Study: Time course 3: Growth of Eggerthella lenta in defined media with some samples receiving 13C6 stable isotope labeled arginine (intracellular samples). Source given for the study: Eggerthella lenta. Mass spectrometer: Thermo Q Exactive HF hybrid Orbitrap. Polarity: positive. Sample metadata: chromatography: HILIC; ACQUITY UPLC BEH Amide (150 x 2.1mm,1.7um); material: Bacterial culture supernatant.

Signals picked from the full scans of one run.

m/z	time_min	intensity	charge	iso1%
214.0898	0.06	6.2e4	-	-
123.0792	0.79	7.6e4	-	-
214.0898	0.79	3.0e4	-	-
123.0792	0.84	1.1e5	-	-
214.0897	0.84	5.5e4	1	8
82.0526	0.84	4.9e4	-	-
124.0870	0.84	4.1e4	-	-
124.0871	1.01	6.1e4	-	-
314.0147	1.03	2.9e5	-	-
73.0649	1.03	2.5e5	-	-
84.0809	1.03	1.9e5	-	-
131.1181	1.03	1.9e5	-	-
94.0653	1.03	1.8e5	-	-
258.8865	1.03	1.7e5	-	-
130.9667	1.04	3.2e5	-	-
89.9400	1.04	3.0e5	-	-
118.9675	1.04	2.6e5	-	-
196.1800	1.04	2.6e5	-	-
141.9893	1.04	2.5e5	-	-
141.9488	1.04	2.4e5	-	-
313.9290	1.04	2.3e5	-	-
71.9710	1.04	2.3e5	-	-
407.8240	1.04	2.2e5	-	-
141.9272	1.04	2.2e5	-	-
155.9745	1.04	2.2e5	-	-
610.6533	1.04	2.1e5	-	-
391.7963	1.04	2.1e5	-	-
116.9518	1.04	2.1e5	-	-
154.9671	1.04	1.8e5	-	-
158.9725	1.05	2.7e5	-	-
117.9798	1.05	2.6e5	-	-
105.0700	1.05	2.5e5	-	-
141.9909	1.05	2.0e5	-	-
147.9521	1.05	2.0e5	-	-
127.9755	1.05	1.5e5	-	-
89.0598	1.05	1.5e5	-	-
117.9596	1.05	1.2e5	-	-
215.1510	1.05	8.4e4	-	-
115.3190	1.06	3.0e5	-	-
163.9651	1.06	1.8e5	-	-
